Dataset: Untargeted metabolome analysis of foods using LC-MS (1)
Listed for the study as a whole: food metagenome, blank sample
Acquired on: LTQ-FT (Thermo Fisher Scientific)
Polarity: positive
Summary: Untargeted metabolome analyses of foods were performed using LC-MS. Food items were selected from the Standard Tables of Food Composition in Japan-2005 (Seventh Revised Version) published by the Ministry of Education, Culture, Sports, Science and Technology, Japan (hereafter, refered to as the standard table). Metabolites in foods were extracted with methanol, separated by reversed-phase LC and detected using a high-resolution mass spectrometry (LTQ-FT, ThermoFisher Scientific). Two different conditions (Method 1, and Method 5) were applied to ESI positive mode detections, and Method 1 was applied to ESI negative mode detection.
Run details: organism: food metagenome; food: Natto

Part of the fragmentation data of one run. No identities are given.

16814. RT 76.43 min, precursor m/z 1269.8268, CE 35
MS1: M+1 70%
443.683 634
592.257 164
593.894 335
604.692 677
673.114 434
736.686 241
771.085 562
874.636 353
923.537 999
927.547 293
981.237 440
1010.661 573
1028.652 933
1125.798 673
1166.672 553
1206.756 510
1252.728 984
1254.793 180

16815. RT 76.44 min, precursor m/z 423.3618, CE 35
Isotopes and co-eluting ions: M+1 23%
175.123 114
189.207 58
201.102 64
203.200 206
205.090 72
215.157 96
217.201 208
227.020 46
229.205 43
243.278 76
245.273 107
255.220 62
257.124 57
259.290 79
267.239 60
269.339 123
273.094 48
281.209 47
285.202 163
295.318 70
299.252 104
313.267 84
349.705 42
365.315 240
395.326 43
405.354 999

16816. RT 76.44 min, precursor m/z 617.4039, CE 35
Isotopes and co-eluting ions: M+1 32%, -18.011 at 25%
204.042 68
350.935 80
354.183 75
356.338 96
374.228 83
376.892 160
378.257 113
408.989 66
414.037 170
423.794 300
424.514 214
431.692 185
457.471 195
460.392 214
469.058 172
470.128 229
474.457 93
483.656 99
489.222 119
494.335 973
496.960 274
499.954 73
502.354 72
513.847 147
552.347 70
554.302 92
562.820 302
571.204 78
575.507 205
582.199 112
583.872 202
587.627 205
600.703 482
601.375 999
603.187 95
610.385 100

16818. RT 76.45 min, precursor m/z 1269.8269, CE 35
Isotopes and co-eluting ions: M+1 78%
805.313 547
886.693 300
929.500 375
958.389 350
961.810 179
1023.547 202
1131.509 821
1140.138 243
1145.317 562
1177.300 444
1210.757 155
1220.059 400
1226.370 204
1256.757 588
1260.756 999

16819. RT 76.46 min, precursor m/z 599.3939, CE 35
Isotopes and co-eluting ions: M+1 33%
247.211 69
281.324 44
351.256 92
365.244 51
379.109 57
405.318 280
406.403 44
421.465 82
423.382 722
424.454 189
435.060 42
441.356 464
442.305 93
581.438 999
582.434 445

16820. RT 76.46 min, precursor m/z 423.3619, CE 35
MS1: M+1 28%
149.166 44
161.157 43
173.122 44
189.140 65
201.081 70
203.172 205
205.113 82
213.199 55
215.249 88
217.122 177
219.206 87
231.215 61
243.299 63
245.220 99
247.189 61
254.997 46
259.275 85
271.200 78
285.240 67
299.286 64
313.379 83
349.365 41
351.314 41
363.446 49
365.332 252
405.372 999

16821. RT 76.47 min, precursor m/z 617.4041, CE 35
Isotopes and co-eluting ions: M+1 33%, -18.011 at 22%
243.144 133
255.263 165
263.108 210
404.345 60
407.215 125
410.333 139
413.290 332
440.044 124
441.096 229
454.375 215
494.312 183
497.471 70
531.586 190
573.564 104
583.234 778
587.268 157
600.081 82
601.218 999
609.689 147

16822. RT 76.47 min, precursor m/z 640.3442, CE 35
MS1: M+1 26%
538.350 83
556.301 762
586.179 124
604.250 423
622.348 999

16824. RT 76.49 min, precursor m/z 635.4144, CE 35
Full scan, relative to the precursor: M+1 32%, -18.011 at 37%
423.394 109
440.814 42
441.533 152
503.329 72
581.159 69
582.977 59
591.332 74
599.278 792
615.693 57
617.014 999

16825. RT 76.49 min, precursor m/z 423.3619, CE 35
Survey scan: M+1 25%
133.134 69
147.005 67
148.970 72
159.182 55
177.188 64
187.065 78
191.156 44
199.151 58
201.166 88
203.151 260
205.091 44
215.193 55
217.186 228
227.006 58
229.145 50
231.085 103
241.290 79
243.181 85
245.235 72
257.158 60
261.306 61
267.284 52
269.162 173
271.319 87
285.294 102
295.134 70
299.242 56
309.357 52
311.222 58
313.295 164
325.308 57
327.256 46
365.402 286
367.356 70
395.463 57
405.338 999

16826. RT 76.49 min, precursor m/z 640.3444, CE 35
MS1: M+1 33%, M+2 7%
538.356 72
556.401 865
586.357 109
604.332 349
622.283 999

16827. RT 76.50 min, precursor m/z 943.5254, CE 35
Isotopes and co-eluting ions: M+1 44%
569.581 174
599.524 328
609.739 126
616.040 415
617.120 633
666.059 241
667.380 164
687.509 362
689.301 88
712.545 376
725.794 267
811.407 128
813.075 119
816.574 136
827.746 363
845.715 168
909.358 325
924.803 97
925.708 999

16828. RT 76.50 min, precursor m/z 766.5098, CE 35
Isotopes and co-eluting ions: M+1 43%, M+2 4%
218.988 57
256.884 127
315.386 57
423.424 681
441.515 987
468.035 249
503.153 193
548.688 97
578.311 194
581.007 275
599.402 999
601.335 295
666.568 172
687.558 185
715.991 171
722.326 238
748.029 596
748.639 100

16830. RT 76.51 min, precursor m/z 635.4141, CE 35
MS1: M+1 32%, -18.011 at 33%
245.189 45
423.272 71
441.250 94
453.519 47
504.795 53
554.117 65
561.718 130
574.573 56
590.621 54
599.316 770
617.059 999
623.584 70

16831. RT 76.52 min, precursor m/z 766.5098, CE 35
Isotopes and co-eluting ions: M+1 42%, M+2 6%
311.384 87
323.114 164
329.116 99
357.030 67
378.342 102
383.034 332
411.435 142
412.272 75
423.378 569
441.398 654
442.895 76
468.286 78
480.987 461
532.732 260
537.329 128
581.462 445
583.136 72
586.516 102
599.263 999
603.032 364
610.464 199
617.555 98
618.340 245
619.441 169
626.329 69
626.970 521
652.299 72
658.414 250
716.799 176
721.278 118
728.614 89
748.047 278
748.706 412
749.616 348
754.621 323
756.857 228

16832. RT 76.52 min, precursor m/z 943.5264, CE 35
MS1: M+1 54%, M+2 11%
267.184 129
441.281 454
459.496 225
461.368 469
467.081 571
555.518 467
572.253 406
581.699 426
601.359 246
631.122 619
636.378 245
649.415 585
683.634 221
686.398 829
698.481 295
725.482 241
767.089 602
773.920 707
797.069 681
838.705 101
850.104 557
855.892 267
857.616 240
862.156 315
873.581 184
877.687 999
896.612 530
898.589 704
906.632 211
924.870 957
925.539 115

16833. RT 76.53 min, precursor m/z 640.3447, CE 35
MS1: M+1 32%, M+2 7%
538.371 78
556.293 648
586.346 95
604.379 337
622.219 999

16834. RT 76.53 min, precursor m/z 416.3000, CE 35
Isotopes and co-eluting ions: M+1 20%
380.308 254
398.373 999

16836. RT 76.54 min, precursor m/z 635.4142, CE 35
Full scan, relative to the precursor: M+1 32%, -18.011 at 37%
245.182 41
406.786 57
423.355 130
447.201 50
449.461 59
463.753 98
504.678 44
522.303 55
567.618 126
581.318 101
598.401 40
599.416 595
600.102 55
606.826 46
617.102 999
619.239 83

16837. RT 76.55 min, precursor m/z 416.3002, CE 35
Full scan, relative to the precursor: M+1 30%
380.285 254
398.241 999

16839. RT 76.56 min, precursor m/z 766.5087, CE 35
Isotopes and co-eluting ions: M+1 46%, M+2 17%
376.312 59
405.215 128
423.301 184
441.426 450
504.256 53
579.530 176
581.214 85
599.442 999
606.361 74
617.577 176
635.531 71
665.347 140
669.502 49
675.883 219
692.305 72
717.228 216
718.335 49
729.715 54
747.329 179
748.395 42
749.890 157

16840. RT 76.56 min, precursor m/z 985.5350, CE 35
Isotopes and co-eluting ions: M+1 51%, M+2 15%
379.227 290
855.200 450
886.240 472
941.489 262
966.611 150
967.948 999

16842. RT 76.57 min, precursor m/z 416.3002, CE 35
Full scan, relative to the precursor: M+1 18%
380.324 264
398.270 999

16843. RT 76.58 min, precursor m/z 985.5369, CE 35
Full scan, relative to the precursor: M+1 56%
350.208 289
351.183 310
413.374 285
482.333 379
483.276 341
549.294 310
570.768 281
587.225 291
591.537 221
640.312 217
657.066 249
689.525 323
704.229 335
709.686 234
724.326 561
753.208 289
795.280 366
804.805 522
808.746 272
829.315 276
838.584 678
854.699 367
866.561 449
868.702 433
875.813 976
886.512 616
889.634 493
890.884 246
900.423 418
914.053 538
917.767 411
930.717 340
941.526 258
966.687 690
971.633 999
973.343 358

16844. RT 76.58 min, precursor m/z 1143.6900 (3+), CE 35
732.960 70
1858.325 62
1866.192 87
1880.602 344
1883.686 137
1890.007 301
1891.744 54
1903.313 224
1914.245 232
1924.861 143
1929.536 53
1943.573 158
1946.095 65
1949.639 64
1960.479 61
1970.166 999
1971.304 83
1972.275 221
1976.463 89
1978.466 442
1979.346 46
1980.113 77
1981.313 250
1987.557 289
1988.796 67
1989.775 80
1999.198 346

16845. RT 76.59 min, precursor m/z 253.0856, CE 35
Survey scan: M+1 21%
95.072 46
111.139 67
121.128 59
129.008 50
140.898 103
150.997 999
152.009 89
166.988 58
185.092 142
195.111 144
197.073 117
198.152 76
207.055 85
209.111 46
211.189 260
215.784 102
217.211 269
224.167 180
225.147 567
235.120 859
238.013 201
239.131 71

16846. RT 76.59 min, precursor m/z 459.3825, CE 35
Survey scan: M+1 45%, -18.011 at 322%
175.189 57
193.093 48
213.148 41
233.207 90
247.125 250
249.167 107
251.017 54
272.278 44
294.158 42
309.908 43
311.915 119
318.070 83
320.364 59
327.156 52
328.181 107
342.005 74
344.653 56
349.344 42
354.845 59
367.258 48
370.665 145
398.704 46
413.330 117
415.229 71
423.267 71
441.268 999
449.868 259

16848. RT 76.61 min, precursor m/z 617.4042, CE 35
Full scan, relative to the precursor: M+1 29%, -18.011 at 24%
323.318 45
423.318 186
441.175 89
450.961 44
492.147 135
516.290 60
581.540 173
585.154 44
599.023 999
599.721 402
600.452 48

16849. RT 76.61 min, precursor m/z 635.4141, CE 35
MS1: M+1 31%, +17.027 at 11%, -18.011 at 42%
287.302 60
339.013 252
390.040 426
405.120 239
493.955 77
504.257 183
523.509 183
533.513 399
552.182 77
562.518 184
574.322 83
590.445 242
600.539 422
617.489 121
618.258 999

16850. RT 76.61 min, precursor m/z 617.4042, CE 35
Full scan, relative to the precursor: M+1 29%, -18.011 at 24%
232.134 112
337.036 42
366.359 57
386.420 76
393.437 59
398.452 126
405.365 132
406.788 61
416.454 48
423.385 132
429.312 95
442.759 158
460.813 92
463.887 48
469.414 94
487.545 73
492.411 93
493.473 90
500.001 139
501.498 62
521.651 76
540.162 46
550.038 55
551.975 52
553.527 73
559.555 114
568.987 100
581.439 183
585.345 119
587.341 70
595.805 45
599.361 999
600.303 597
601.300 76
605.819 55
609.089 84

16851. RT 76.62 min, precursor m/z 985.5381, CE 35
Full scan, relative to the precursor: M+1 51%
350.405 199
530.170 143
541.309 122
577.298 240
629.417 189
638.400 276
649.269 78
649.994 425
658.973 124
725.058 629
749.881 314
754.399 370
758.416 411
800.825 245
818.783 87
820.711 295
841.231 161
852.177 196
852.893 78
854.348 199
854.979 491
855.614 531
856.603 634
870.304 268
872.016 949
889.120 170
920.464 379
931.114 472
940.090 999
941.682 441
949.094 356
966.696 678
967.428 885
968.307 766

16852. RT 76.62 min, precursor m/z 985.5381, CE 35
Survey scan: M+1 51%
444.109 243
729.914 999
734.638 506
758.956 116
797.686 208
810.794 515
818.317 754
841.403 243
842.733 509
854.063 292
868.597 179

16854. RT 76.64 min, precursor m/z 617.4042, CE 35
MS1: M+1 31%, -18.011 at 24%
267.202 51
276.326 54
365.170 57
455.197 43
519.808 44
573.681 55
581.545 87
587.726 70
599.348 999

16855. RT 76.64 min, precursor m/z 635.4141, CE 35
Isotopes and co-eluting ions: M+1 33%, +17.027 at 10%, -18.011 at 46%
246.079 138
263.731 85
293.990 132
312.987 88
328.055 136
350.326 193
374.334 115
382.228 128
388.972 118
394.132 185
444.004 142
462.436 136
465.245 376
470.881 99
474.498 134
487.184 204
492.450 148
505.263 76
506.367 85
513.331 61
521.473 185
538.450 155
548.422 210
556.303 330
559.730 557
565.295 66
587.130 630
592.981 190
598.248 395
600.247 500
604.362 193
605.532 377
618.399 999
619.564 207
620.462 107
626.991 611

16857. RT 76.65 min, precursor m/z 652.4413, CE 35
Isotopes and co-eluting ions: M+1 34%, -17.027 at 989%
354.881 78
418.401 92
441.457 211
485.572 129
538.563 53
563.353 118
572.715 123
573.400 73
574.328 103
576.848 95
577.676 51
580.923 117
585.110 112
599.295 740
616.953 999
617.649 391
634.529 560
635.285 579
640.060 63
643.607 89

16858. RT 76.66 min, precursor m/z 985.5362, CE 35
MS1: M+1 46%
346.316 118
423.387 168
424.447 99
488.730 107
521.418 108
550.914 118
553.596 60
579.599 84
582.568 55
600.454 116
660.548 285
667.366 121
693.613 105
707.697 387
727.458 179
731.688 270
736.070 174
747.488 165
766.315 158
788.042 78
798.158 171
838.967 152
840.802 99
854.487 150
863.662 306
870.352 123
897.688 441
935.819 462
953.645 214
967.515 576
968.714 999
969.558 428

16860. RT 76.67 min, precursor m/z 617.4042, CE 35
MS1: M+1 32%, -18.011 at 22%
209.833 55
229.076 43
291.138 46
309.190 44
343.077 119
383.283 58
405.301 110
423.387 220
441.195 197
470.472 54
492.063 92
492.721 90
501.347 134
503.534 59
514.894 93
517.050 46
523.798 72
535.029 130
538.726 40
550.603 53
558.307 47
559.593 43
563.353 88
564.388 49
575.192 52
579.300 41
581.472 241
585.819 58
586.768 44
595.947 40
597.189 58
598.774 507
599.442 999
608.386 56

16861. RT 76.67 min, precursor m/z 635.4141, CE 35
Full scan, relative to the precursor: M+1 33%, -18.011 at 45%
207.865 63
297.298 362
316.313 94
355.242 156
370.713 226
374.375 256
392.193 165
393.273 442
408.170 143
415.321 117
420.023 165
423.189 233
441.777 258
455.393 111
458.201 342
466.280 103
478.564 76
487.478 106
488.366 109
505.032 220
514.367 320
565.348 70
567.942 202
572.599 113
574.307 703
576.004 255
582.481 64
583.163 92
586.991 92
594.652 63
597.654 193
600.303 115
618.260 701
619.493 203
623.716 75
626.694 999

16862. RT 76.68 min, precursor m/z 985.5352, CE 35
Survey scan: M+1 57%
339.033 560
423.357 314
462.113 189
500.560 181
509.453 295
571.372 317
581.450 760
601.553 577
629.735 247
657.472 191
659.078 330
673.539 239
676.624 177
708.244 219
737.399 170
749.644 314
766.037 211
766.658 161
770.944 428
791.344 264
799.686 180
821.714 177
839.273 433
880.757 308
889.791 158
898.755 161
901.639 195
907.485 347
908.460 478
909.552 203
932.174 765
940.160 198
959.905 271
964.308 235
967.543 537
968.657 999

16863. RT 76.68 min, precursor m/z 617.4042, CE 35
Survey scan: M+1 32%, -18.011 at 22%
204.227 96
242.897 120
271.322 136
316.961 117
337.240 102
351.251 170
396.331 106
398.342 145
405.497 294
406.374 129
416.413 102
424.276 316
425.369 95
459.138 95
483.526 104
486.365 101
487.356 201
488.956 117
494.691 221
501.047 228
505.287 112
509.393 119
519.533 108
531.620 119
547.678 138
565.462 115
573.704 385
581.691 106
586.227 151
588.543 308
591.389 184
596.689 215
597.957 198
599.569 357
600.420 999
609.599 180
